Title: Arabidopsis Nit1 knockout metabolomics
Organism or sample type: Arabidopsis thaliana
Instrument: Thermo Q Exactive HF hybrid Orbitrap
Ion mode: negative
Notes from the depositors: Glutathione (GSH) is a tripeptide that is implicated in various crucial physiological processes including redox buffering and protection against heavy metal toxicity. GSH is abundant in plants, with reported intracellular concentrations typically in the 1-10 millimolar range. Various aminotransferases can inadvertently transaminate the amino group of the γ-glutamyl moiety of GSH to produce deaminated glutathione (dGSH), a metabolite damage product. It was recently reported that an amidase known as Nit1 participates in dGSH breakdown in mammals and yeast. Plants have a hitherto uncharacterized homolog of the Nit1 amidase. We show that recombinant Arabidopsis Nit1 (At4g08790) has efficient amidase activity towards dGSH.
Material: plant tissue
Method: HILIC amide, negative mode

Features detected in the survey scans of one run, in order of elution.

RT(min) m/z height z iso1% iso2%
9.45 62.907 4.3e5 - - -
9.45 658.233 3.7e5 - - -
9.45 411.211 3.7e5 - - -
9.46 637.182 3.4e5 - - -
9.48 273.038 8.4e5 - - -
9.48 151.006 3.4e5 - - -
9.49 274.105 1.7e6 1 11 -
9.49 282.066 7.5e5 1 14 -
9.49 217.058 3.7e5 - - -
9.50 334.126 6.5e5 - - -
9.53 151.006 1.2e6 - - -
9.53 247.057 5.8e5 - - -
9.53 89.023 5.5e5 - - -
9.53 112.984 5.0e5 - - -
9.53 217.992 3.3e5 - - -
9.54 149.045 3.6e6 1 6 -
9.54 146.965 3.4e6 - - -
9.54 147.029 3.0e6 1 6 1
9.54 115.003 2.7e6 1 5 -
9.54 135.029 1.7e6 1 4 -
9.54 101.023 1.3e6 - - -
9.54 275.041 9.5e5 - - -
9.54 294.083 9.3e5 1 11 -
9.54 223.046 8.8e5 1 8 -
9.54 207.051 7.5e5 - - -
9.54 175.024 7.5e5 - - -
9.54 188.056 6.3e5 - - -
9.54 146.045 6.1e5 - - -
9.54 250.018 5.2e5 - - -
9.54 87.007 4.6e5 - - -
9.54 194.049 4.4e5 - - -
9.54 174.040 4.3e5 1 14 -
9.54 71.012 4.3e5 - - -
9.54 201.088 4.1e5 - - -
9.54 259.057 3.7e5 - - -
9.54 165.079 3.7e5 - - -
9.54 235.046 3.6e5 - - -
9.54 111.008 3.5e5 - - -
9.54 241.047 3.3e5 - - -
9.55 258.039 2.1e6 1 7 -
9.55 129.018 6.9e5 - - -
9.55 271.105 6.8e5 1 9 -
9.55 351.141 6.6e5 - - -
9.55 165.002 3.6e5 - - -
9.56 91.003 1.9e6 - - -
9.57 259.023 3.2e6 1 7 -
9.57 254.016 4.2e5 - - -
9.60 289.033 1.2e6 1 9 -
9.60 202.119 5.7e5 1 8 -
9.60 260.089 7.1e5 1 10 -
9.60 459.136 6.1e5 1 17 -
9.61 96.968 1.9e6 - - -
9.61 422.088 5.1e5 1 16 -
9.65 387.115 5.3e6 1 15 3
9.65 341.109 1.8e6 1 15 -
9.65 439.086 7.8e5 1 14 -
9.65 507.157 6.3e5 1 19 3
9.66 357.104 8.1e5 1 16 3
9.66 89.023 4.7e5 - - -
9.67 342.088 5.7e5 1 16 -
9.67 231.932 4.4e5 - - -
9.67 232.046 3.4e5 - - -
9.68 662.103 7.7e5 1 25 -
9.68 540.054 5.0e5 1 18 -
9.68 112.985 4.1e5 - - -
9.69 129.018 1.0e6 - - -
9.69 325.078 4.7e5 1 13 -
9.70 418.084 4.1e5 1 18 -
9.71 135.029 1.4e6 - - -
9.71 101.023 1.1e6 - - -
9.71 96.968 1.8e6 - - -
9.71 322.018 6.1e5 1 8 -
9.71 357.000 4.6e5 - - -
9.72 519.053 2.1e6 1 15 4
9.72 129.018 1.1e6 1 6 -
9.72 203.019 9.4e5 1 10 -
9.72 335.158 7.6e5 1 17 -
9.72 319.031 6.2e5 1 14 -
9.72 111.008 4.2e5 1 8 -
9.73 355.089 3.3e6 1 16 3
9.73 500.102 1.0e6 1 19 10
9.73 615.119 1.0e6 1 19 6
9.73 275.125 7.1e5 1 11 -
9.74 302.147 4.7e5 1 15 -
9.75 593.090 6.3e5 1 16 -
9.76 667.127 3.3e5 - - -
9.77 114.932 2.9e6 - - -
9.77 334.975 2.0e6 1 8 8
9.77 447.004 7.7e5 - - -
9.77 375.018 5.6e5 - - -
9.77 113.935 5.1e5 - - -
9.77 469.033 4.0e5 1 22 -
9.77 372.967 3.6e5 - - -
9.78 322.975 5.0e5 - - -
9.78 308.996 4.3e5 - - -
9.79 91.003 1.6e6 - - -
9.80 269.055 1.9e6 1 9 2
9.81 643.174 4.8e5 1 24 8
9.83 209.030 3.5e6 1 6 1
9.83 261.073 1.9e6 1 8 -
